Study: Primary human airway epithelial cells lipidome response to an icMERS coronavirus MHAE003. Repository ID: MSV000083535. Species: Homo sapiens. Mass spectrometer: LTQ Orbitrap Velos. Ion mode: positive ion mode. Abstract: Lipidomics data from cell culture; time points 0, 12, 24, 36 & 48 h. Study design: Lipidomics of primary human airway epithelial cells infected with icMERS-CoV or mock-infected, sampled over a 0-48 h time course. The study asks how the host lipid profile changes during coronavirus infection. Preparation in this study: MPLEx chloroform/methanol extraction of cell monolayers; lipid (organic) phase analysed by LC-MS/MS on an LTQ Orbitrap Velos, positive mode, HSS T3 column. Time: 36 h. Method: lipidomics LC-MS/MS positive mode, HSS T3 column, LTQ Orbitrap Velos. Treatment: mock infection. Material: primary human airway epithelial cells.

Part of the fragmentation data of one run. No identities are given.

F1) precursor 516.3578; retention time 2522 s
498.509 / 100; 460.300 / 62; 499.431 / 56; 458.410 / 20; 456.361 / 18; 459.528 / 16; 431.074 / 14; 233.103 / 14; 486.531 / 10; 497.391 / 10; 474.333 / 8; 169.085 / 7; 363.437 / 6; 249.123 / 6; 358.294 / 6; 455.726 / 6; 404.371 / 5; 470.832 / 5; 189.126 / 5; 232.128 / 5; 488.506 / 5; 364.328 / 5

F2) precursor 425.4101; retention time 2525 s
407.365 / 100; 408.391 / 34; 369.287 / 16; 389.414 / 15; 365.436 / 12; 367.379 / 9; 366.256 / 7; 141.126 / 7; 341.320 / 7; 393.320 / 7; 396.477 / 6; 379.217 / 5; 383.311 / 5; 270.287 / 4; 323.322 / 4; 337.254 / 4; 257.204 / 4; 215.137 / 3; 351.401 / 3; 123.128 / 3; 338.307 / 3; 353.299 / 3

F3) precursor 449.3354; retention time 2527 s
431.407 / 100; 393.299 / 20; 413.412 / 15; 391.456 / 10; 351.280 / 8; 389.330 / 8; 430.444 / 7; 403.464 / 5; 432.425 / 5; 165.046 / 5; 179.086 / 4; 347.262 / 4; 151.134 / 4; 375.412 / 4; 407.449 / 4; 123.120 / 4; 365.387 / 4; 349.247 / 4; 419.467 / 4; 417.479 / 3; 249.290 / 3; 361.403 / 3

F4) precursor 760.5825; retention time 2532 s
184.011 / 100; 742.713 / 11; 648.647 / 10; 575.529 / 8; 743.594 / 7; 700.572 / 6; 504.355 / 5; 281.119 / 4; 505.276 / 4; 702.691 / 3; 619.753 / 3; 701.679 / 2; 282.081 / 2; 675.524 / 2; 496.429 / 2

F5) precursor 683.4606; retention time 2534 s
500.443 / 100; 370.403 / 49; 314.341 / 48; 624.434 / 45; 146.981 / 18; 155.010 / 8; 283.263 / 7; 95.086 / 5; 363.171 / 5; 100.112 / 4; 630.883 / 4; 552.627 / 4; 490.547 / 4; 387.960 / 4; 564.559 / 4; 236.125 / 4; 455.140 / 4; 334.379 / 4; 104.852 / 3; 98.938 / 3; 97.119 / 3

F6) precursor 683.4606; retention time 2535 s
624.571 / 100; 370.415 / 20; 665.786 / 17; 666.505 / 15; 314.320 / 14; 664.815 / 10; 625.609 / 8; 623.539 / 8; 563.721 / 5; 500.569 / 4; 283.278 / 4; 647.607 / 3; 493.506 / 3; 449.491 / 3; 427.372 / 3; 551.519 / 3; 648.570 / 3; 651.630 / 2; 349.287 / 2; 495.467 / 2; 639.330 / 2; 609.633 / 2

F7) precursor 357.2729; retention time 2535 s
339.285 / 100; 340.304 / 33; 297.197 / 29; 245.239 / 28; 312.388 / 24; 189.153 / 23; 313.328 / 15; 269.081 / 15; 325.346 / 14; 231.159 / 12; 273.258 / 10; 217.174 / 10; 295.210 / 10; 299.245 / 10; 321.277 / 9; 328.926 / 8; 315.269 / 8; 203.226 / 8; 310.336 / 8; 111.153 / 8; 109.147 / 7; 205.199 / 7

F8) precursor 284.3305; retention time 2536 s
266.204 / 100; 267.207 / 40; 202.121 / 15; 224.139 / 15; 225.247 / 10; 166.181 / 9; 170.137 / 9; 240.262 / 8; 227.109 / 8; 248.274 / 8; 228.185 / 7; 200.165 / 6; 223.025 / 5; 249.223 / 5; 141.115 / 4; 137.168 / 4; 158.113 / 4; 243.180 / 3; 143.077 / 3; 226.253 / 3; 231.218 / 3; 220.199 / 3

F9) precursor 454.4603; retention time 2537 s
437.403 / 100; 436.437 / 79; 394.386 / 22; 140.036 / 14; 143.074 / 12; 183.198 / 8; 439.380 / 7; 239.185 / 7; 267.284 / 7; 155.124 / 6; 419.397 / 6; 396.399 / 6; 188.097 / 6; 438.197 / 5; 211.177 / 4; 413.377 / 4; 398.375 / 4; 368.944 / 3; 395.351 / 3; 410.385 / 3; 418.407 / 3; 435.432 / 3

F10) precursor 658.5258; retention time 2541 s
546.484 / 100; 475.450 / 50; 630.606 / 10; 138.046 / 4; 476.162 / 3; 363.373 / 3; 640.615 / 3; 643.658 / 2; 641.513 / 2

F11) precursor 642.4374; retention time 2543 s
625.494 / 100; 519.385 / 56; 501.391 / 19; 624.726 / 14; 328.348 / 10; 457.463 / 6; 413.342 / 6; 329.397 / 3; 623.839 / 2; 607.385 / 2

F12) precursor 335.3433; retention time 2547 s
317.328 / 100; 191.153 / 23; 233.209 / 21; 221.248 / 15; 123.097 / 13; 263.327 / 12; 109.136 / 12; 165.169 / 12; 111.102 / 11; 277.331 / 11; 318.276 / 11; 251.208 / 10; 163.167 / 9; 265.317 / 9; 223.249 / 9; 289.330 / 9; 209.251 / 8; 195.192 / 8; 205.239 / 8; 275.256 / 8; 153.146 / 8; 125.034 / 7

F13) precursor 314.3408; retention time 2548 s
296.327 / 100; 314.341 / 96

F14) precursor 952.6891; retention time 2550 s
255.218 / 100; 227.173 / 69; 935.753 / 15; 515.483 / 4; 255.940 / 3; 487.450 / 3; 531.456 / 2

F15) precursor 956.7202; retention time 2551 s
255.248 / 100; 227.224 / 72; 939.908 / 8; 299.356 / 4; 387.313 / 4; 359.322 / 4; 271.197 / 4; 938.941 / 3; 228.227 / 3

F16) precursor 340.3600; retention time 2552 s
284.347 / 100; 322.376 / 27; 323.358 / 15; 282.296 / 4; 285.103 / 3; 298.329 / 3; 270.331 / 3; 307.360 / 3; 283.347 / 3; 222.213 / 2; 268.310 / 2

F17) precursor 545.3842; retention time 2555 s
527.552 / 100; 489.429 / 41; 526.603 / 37; 488.477 / 26; 487.506 / 15; 485.529 / 14; 500.460 / 13; 499.548 / 12; 433.446 / 11; 471.454 / 10; 528.557 / 9; 509.579 / 9; 306.285 / 7; 503.450 / 6; 510.591 / 6; 486.511 / 6; 460.160 / 6; 501.415 / 5; 475.408 / 5; 307.297 / 5; 405.423 / 4; 469.546 / 4

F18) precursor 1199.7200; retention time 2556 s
865.717 / 100; 1114.994 / 52; 908.854 / 39; 915.285 / 27; 1182.583 / 26; 963.761 / 22; 1029.556 / 22; 971.953 / 21; 1125.992 / 21; 1127.833 / 20; 1051.711 / 20; 754.310 / 19; 943.387 / 19; 834.974 / 18; 783.546 / 17; 874.911 / 17; 1031.072 / 17; 855.720 / 17; 1181.873 / 16; 813.795 / 15; 1088.559 / 15; 933.654 / 14

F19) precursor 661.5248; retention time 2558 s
184.009 / 100; 643.627 / 17; 548.484 / 7; 477.476 / 4; 549.473 / 4; 547.535 / 3; 601.570 / 3; 476.569 / 2

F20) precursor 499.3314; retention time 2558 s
443.269 / 100; 387.207 / 97; 499.331 / 13; 331.145 / 9

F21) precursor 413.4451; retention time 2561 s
301.140 / 100; 310.310 / 36; 366.374 / 34; 189.014 / 25; 395.406 / 22; 245.153 / 20; 395.333 / 17; 327.337 / 16; 302.148 / 11; 217.121 / 11; 338.942 / 11; 258.940 / 10; 171.004 / 10; 111.913 / 10; 149.058 / 10; 301.182 / 10; 149.133 / 9; 112.059 / 9; 156.077 / 9; 318.979 / 9; 317.107 / 8; 300.197 / 8

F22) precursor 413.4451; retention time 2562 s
366.427 / 100; 395.474 / 77; 353.358 / 33; 245.150 / 26; 357.346 / 24; 301.161 / 19; 396.445 / 19; 269.242 / 12; 329.327 / 11; 287.257 / 10; 203.217 / 10; 367.451 / 9; 371.344 / 9; 313.346 / 8; 255.212 / 7; 381.442 / 6; 311.292 / 6; 352.666 / 5; 324.707 / 5; 175.076 / 5; 383.465 / 5; 217.146 / 4

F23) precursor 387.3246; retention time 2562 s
201.152 / 100; 243.183 / 12; 219.112 / 9; 369.337 / 9; 173.095 / 9; 217.120 / 6; 331.319 / 4; 370.408 / 2

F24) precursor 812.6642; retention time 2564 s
207.997 / 100; 184.073 / 51; 326.341 / 48; 431.270 / 41; 375.209 / 34; 605.546 / 23; 120.966 / 14; 627.532 / 13; 327.341 / 12; 487.335 / 11; 661.599 / 6; 442.802 / 6; 127.992 / 5; 108.968 / 5; 164.945 / 5; 153.087 / 5; 350.774 / 5; 205.000 / 5; 212.038 / 5; 162.807 / 5

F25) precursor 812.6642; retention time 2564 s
487.426 / 100; 326.391 / 39; 431.440 / 12; 488.390 / 3; 375.305 / 3; 627.734 / 3

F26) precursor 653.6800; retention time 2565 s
327.392 / 100; 326.396 / 51; 328.374 / 49; 255.279 / 9; 621.712 / 6; 635.583 / 4

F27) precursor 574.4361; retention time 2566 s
557.540 / 100; 488.455 / 36; 487.512 / 30; 556.506 / 23; 292.284 / 23; 517.480 / 22; 558.464 / 19; 462.550 / 17; 519.521 / 12; 518.789 / 11; 539.583 / 11; 529.605 / 10; 311.316 / 8; 515.495 / 7; 293.151 / 7; 538.600 / 7; 516.526 / 7; 312.352 / 6; 528.582 / 5; 530.651 / 5; 543.498 / 5; 501.464 / 5

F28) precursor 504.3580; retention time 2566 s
392.224 / 100; 448.287 / 67; 391.222 / 64; 227.199 / 39; 199.168 / 28; 108.044 / 25; 447.284 / 21; 326.335 / 9; 149.059 / 8; 149.045 / 7; 123.117 / 7; 335.162 / 7; 324.829 / 6; 327.340 / 6; 244.281 / 5; 302.179 / 5; 259.931 / 5; 117.985 / 5; 130.061 / 4

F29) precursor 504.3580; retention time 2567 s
448.364 / 100; 487.456 / 74; 486.534 / 42; 447.419 / 29; 227.235 / 16; 444.415 / 12; 392.308 / 11; 485.588 / 11; 446.455 / 7; 391.415 / 6; 469.561 / 4; 445.410 / 3; 282.271 / 3; 488.367 / 3; 458.550 / 3; 416.332 / 3; 461.314 / 3; 418.989 / 2; 443.685 / 2

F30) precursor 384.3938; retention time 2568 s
366.431 / 100; 367.390 / 72; 103.010 / 25; 337.350 / 24; 271.307 / 12; 173.083 / 10; 297.363 / 9; 254.271 / 8; 139.167 / 7; 282.257 / 6; 281.351 / 5; 368.104 / 5; 324.185 / 4; 154.101 / 4; 258.224 / 4; 171.136 / 4; 160.103 / 3; 352.208 / 3; 302.278 / 3; 183.195 / 3; 314.359 / 3; 112.142 / 2

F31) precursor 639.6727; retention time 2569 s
621.660 / 100; 583.458 / 65; 622.698 / 26; 579.436 / 25; 326.315 / 25; 581.459 / 22; 565.548 / 16; 582.618 / 16; 563.610 / 16; 551.401 / 15; 603.540 / 15; 611.246 / 15; 515.550 / 13; 607.609 / 12; 604.611 / 11; 580.776 / 11; 327.268 / 10; 545.587 / 10; 509.407 / 9; 433.296 / 9; 507.584 / 9; 629.606 / 9

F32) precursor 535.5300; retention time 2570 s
519.133 / 100; 479.334 / 77; 503.185 / 43; 517.565 / 41; 281.047 / 28; 475.451 / 8; 423.390 / 7; 526.917 / 6; 477.490 / 5; 499.546 / 4; 516.945 / 4; 520.498 / 3; 480.337 / 3; 363.340 / 3; 490.491 / 3; 413.426 / 2

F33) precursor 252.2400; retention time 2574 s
180.183 / 100; 153.145 / 28; 138.077 / 24; 140.138 / 17; 195.186 / 13; 155.100 / 5; 113.085 / 4

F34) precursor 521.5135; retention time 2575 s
503.509 / 100; 504.469 / 22; 463.405 / 14; 461.498 / 13; 465.469 / 13; 485.475 / 7; 475.515 / 6; 265.284 / 5; 237.124 / 5; 209.131 / 5; 479.501 / 5; 464.509 / 4; 447.496 / 4; 267.332 / 4; 391.379 / 4; 433.478 / 4; 264.298 / 3; 512.580 / 3; 210.177 / 3; 409.447 / 3; 489.578 / 3; 477.379 / 3

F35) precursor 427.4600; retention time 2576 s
371.228 / 100; 409.362 / 67; 269.208 / 29; 221.115 / 27; 233.127 / 23; 315.250 / 12; 367.225 / 9; 343.318 / 8; 410.314 / 6; 287.198 / 6; 297.234 / 6; 391.425 / 6; 371.884 / 5; 329.348 / 5; 217.082 / 5; 128.992 / 4; 369.368 / 4; 357.317 / 4; 273.234 / 3; 353.391 / 3; 111.068 / 3; 283.149 / 3

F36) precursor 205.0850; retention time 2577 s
149.039 / 100; 187.100 / 55; 135.134 / 53; 163.102 / 35; 146.965 / 22; 145.013 / 13; 177.087 / 13; 104.089 / 13; 95.111 / 12; 163.926 / 9; 161.114 / 8; 148.112 / 8; 188.121 / 7; 175.082 / 6; 143.131 / 6; 81.040 / 4; 117.079 / 4; 111.104 / 3

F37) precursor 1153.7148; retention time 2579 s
1094.404 / 100; 829.679 / 80; 955.732 / 76; 1069.719 / 67; 1063.755 / 56; 541.508 / 56; 1024.560 / 52; 1034.850 / 51; 1062.087 / 50; 589.480 / 49; 1015.150 / 47; 1110.796 / 47; 943.298 / 42; 1071.752 / 42; 698.799 / 40; 833.460 / 38; 793.316 / 37; 273.860 / 33; 1009.127 / 30; 840.657 / 28; 1095.471 / 27; 870.952 / 27

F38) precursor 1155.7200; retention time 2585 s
1034.908 / 100; 1137.810 / 88; 1097.614 / 88; 1068.839 / 83; 1085.934 / 72; 842.592 / 55; 314.258 / 52; 839.693 / 52; 1043.018 / 51; 591.342 / 51; 978.048 / 50; 884.056 / 50; 807.743 / 48; 867.544 / 44; 644.212 / 44; 991.541 / 43; 1070.354 / 38; 1010.046 / 38; 394.482 / 36; 880.659 / 34; 871.215 / 33; 1088.800 / 32

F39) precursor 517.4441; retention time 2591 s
405.347 / 100; 363.373 / 18; 502.478 / 13; 406.048 / 7; 445.535 / 5; 499.574 / 5; 251.154 / 2; 461.357 / 2

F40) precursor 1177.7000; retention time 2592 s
886.610 / 100; 885.608 / 43; 884.607 / 15; 1133.715 / 9; 1177.703 / 7; 724.555 / 3; 723.555 / 2; 1159.699 / 2

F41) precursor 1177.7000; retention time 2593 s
886.743 / 100; 885.782 / 41; 884.818 / 15; 1159.834 / 6; 1133.980 / 3; 887.751 / 2

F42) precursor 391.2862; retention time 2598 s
149.012 / 100; 279.130 / 95; 113.087 / 33; 373.381 / 25; 261.061 / 21; 167.002 / 21; 71.094 / 15; 335.298 / 4; 307.263 / 3; 123.138 / 3; 251.125 / 3; 109.129 / 3; 317.336 / 2; 345.369 / 2; 293.348 / 2; 306.159 / 2

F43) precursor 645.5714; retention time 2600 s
558.579 / 100; 627.641 / 30; 587.530 / 17; 628.581 / 14; 533.594 / 6; 585.657 / 5; 589.547 / 5; 559.561 / 4; 599.773 / 4; 626.359 / 3; 609.731 / 2

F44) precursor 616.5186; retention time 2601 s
558.567 / 100; 598.595 / 72; 599.564 / 66; 503.518 / 38; 597.645 / 35; 476.364 / 34; 559.755 / 22; 556.609 / 17; 504.593 / 14; 557.524 / 14; 580.881 / 12; 141.056 / 12; 542.578 / 11; 475.278 / 11; 560.474 / 11; 608.121 / 10; 581.832 / 10; 529.658 / 8; 607.467 / 7; 280.216 / 7; 477.734 / 6; 571.556 / 6

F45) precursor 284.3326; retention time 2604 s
266.299 / 100; 267.302 / 31; 242.205 / 12; 202.115 / 11; 166.152 / 10; 223.248 / 6; 241.272 / 6; 268.023 / 4; 95.121 / 4; 227.160 / 4; 167.168 / 4; 265.268 / 3; 172.199 / 3; 158.202 / 3; 225.287 / 2; 165.147 / 2; 100.073 / 2; 164.166 / 2; 114.093 / 2; 99.131 / 2; 215.228 / 2

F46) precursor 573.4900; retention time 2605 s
517.388 / 100; 555.574 / 51; 337.295 / 40; 319.303 / 34; 311.260 / 24; 339.281 / 24; 516.452 / 15; 536.654 / 13; 537.655 / 12; 461.360 / 10; 554.576 / 10; 237.211 / 10; 556.526 / 9; 263.319 / 9; 518.062 / 6; 515.453 / 6; 245.211 / 6; 163.070 / 6; 531.555 / 4; 135.108 / 4; 335.269 / 4; 499.552 / 4

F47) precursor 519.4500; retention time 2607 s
406.444 / 100; 407.410 / 44; 364.422 / 35; 503.538 / 32; 405.446 / 26; 363.425 / 15; 504.550 / 13; 446.518 / 11; 365.406 / 10; 447.518 / 5; 251.267 / 3; 252.232 / 3

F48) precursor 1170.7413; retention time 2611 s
879.896 / 100; 787.903 / 47; 944.717 / 35; 720.771 / 31; 1127.116 / 29; 785.752 / 27; 1152.828 / 27; 1098.889 / 25; 539.418 / 16; 598.299 / 16; 796.463 / 16; 878.985 / 13; 1129.035 / 13; 966.760 / 12; 1112.899 / 11; 842.074 / 11; 968.782 / 10; 1069.962 / 10; 887.035 / 10; 1153.996 / 8; 826.939 / 7; 1011.749 / 6

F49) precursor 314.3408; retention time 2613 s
296.334 / 100

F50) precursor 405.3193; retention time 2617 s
251.160 / 100; 333.284 / 28; 387.355 / 25; 331.266 / 22; 390.292 / 20; 388.378 / 8; 291.217 / 6; 277.256 / 5; 251.842 / 5; 349.392 / 5; 289.235 / 5; 363.405 / 4; 386.456 / 4; 321.315 / 3; 347.401 / 3; 249.164 / 3; 369.318 / 3; 138.122 / 3; 275.297 / 3; 332.271 / 3; 134.990 / 3; 250.198 / 2

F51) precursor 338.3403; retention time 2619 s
321.379 / 100; 303.365 / 46; 320.340 / 29; 254.322 / 14; 268.309 / 13; 226.246 / 7; 95.112 / 7; 282.319 / 7; 184.226 / 5; 221.216 / 4; 81.082 / 4; 322.735 / 3; 249.306 / 3; 170.201 / 3; 305.369 / 3; 310.336 / 2; 128.040 / 2; 294.269 / 2; 121.107 / 2; 124.112 / 2

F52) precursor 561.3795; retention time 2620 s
543.575 / 100; 449.502 / 56; 542.570 / 35; 407.486 / 19; 544.575 / 15; 337.295 / 13; 505.447 / 11; 448.536 / 10; 501.510 / 10; 503.659 / 9; 504.586 / 9; 526.586 / 8; 515.628 / 8; 487.547 / 7; 546.359 / 7; 525.626 / 7; 517.655 / 6; 237.164 / 5; 489.512 / 5; 502.853 / 4; 251.307 / 4; 363.374 / 4

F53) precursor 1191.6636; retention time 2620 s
261.027 / 100; 542.298 / 57; 900.577 / 47; 279.038 / 36; 321.048 / 15; 380.246 / 14; 170.996 / 6; 1191.668 / 5; 394.262 / 4; 1147.686 / 4; 158.996 / 3; 392.246 / 3; 213.006 / 3; 201.006 / 2; 434.255 / 2; 452.267 / 2; 219.018 / 2

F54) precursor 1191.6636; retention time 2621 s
900.718 / 100; 542.356 / 26; 1173.851 / 14; 780.701 / 7; 882.765 / 4; 762.754 / 3; 662.521 / 2; 380.358 / 2; 901.579 / 2

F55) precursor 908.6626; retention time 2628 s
255.196 / 100; 227.134 / 74; 891.674 / 20; 515.419 / 4; 487.415 / 3; 256.064 / 3

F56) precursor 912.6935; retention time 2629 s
255.238 / 100; 227.196 / 70; 895.857 / 6; 387.335 / 5; 359.255 / 4; 299.269 / 3; 271.249 / 2; 894.843 / 2

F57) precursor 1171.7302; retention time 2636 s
1085.731 / 100; 760.672 / 81; 915.482 / 81; 794.574 / 74; 1122.197 / 55; 909.642 / 52; 876.278 / 51; 1155.051 / 45; 1050.705 / 41; 1041.091 / 38; 888.797 / 37; 756.512 / 36; 840.635 / 35; 1127.441 / 34; 1129.391 / 33; 768.831 / 33; 813.781 / 33; 1078.563 / 32; 881.877 / 31; 824.743 / 30; 694.228 / 28; 1111.137 / 28

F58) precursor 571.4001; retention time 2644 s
553.591 / 100; 552.614 / 48; 562.947 / 27; 554.542 / 27; 515.428 / 24; 513.486 / 22; 514.553 / 15; 371.235 / 11; 510.670 / 10; 535.603 / 9; 196.199 / 7; 299.350 / 7; 527.528 / 7; 512.519 / 6; 440.462 / 6; 525.876 / 6; 508.656 / 6; 332.268 / 6; 245.073 / 5; 534.551 / 5; 343.651 / 5; 511.470 / 5

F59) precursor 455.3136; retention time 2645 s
437.510 / 100; 413.451 / 48; 422.487 / 31; 399.336 / 25; 245.205 / 23; 423.518 / 15; 385.375 / 14; 398.353 / 13; 217.160 / 13; 397.454 / 10; 395.396 / 10; 315.365 / 9; 140.097 / 9; 203.141 / 9; 287.269 / 7; 353.361 / 7; 325.387 / 7; 343.388 / 6; 329.256 / 6; 189.212 / 6; 357.426 / 5; 394.407 / 5

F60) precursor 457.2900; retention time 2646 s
457.285 / 100; 401.223 / 35; 345.160 / 4; 149.059 / 1

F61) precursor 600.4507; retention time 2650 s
582.630 / 100; 513.376 / 99; 583.551 / 52; 544.499 / 48; 360.200 / 39; 286.327 / 39; 543.576 / 38; 581.639 / 36; 314.378 / 36; 415.412 / 25; 487.502 / 16; 515.624 / 16; 558.475 / 16; 565.660 / 12; 315.311 / 12; 566.798 / 11; 378.434 / 11; 540.610 / 11; 377.333 / 10; 564.700 / 10; 557.531 / 10; 542.606 / 10

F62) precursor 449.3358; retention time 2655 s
431.392 / 100; 393.424 / 27; 391.370 / 11; 432.427 / 7; 389.414 / 6; 123.111 / 6; 151.130 / 5; 365.194 / 5; 109.126 / 4; 281.251 / 4; 403.480 / 4; 419.513 / 4; 165.172 / 4; 137.064 / 4; 375.432 / 4; 323.402 / 3; 191.158 / 3; 207.110 / 3; 347.389 / 3; 361.406 / 3; 337.280 / 3; 307.328 / 3

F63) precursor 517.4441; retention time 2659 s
405.360 / 100; 363.337 / 17; 502.521 / 14; 499.509 / 6; 445.447 / 5; 406.152 / 3; 461.422 / 3; 251.202 / 3
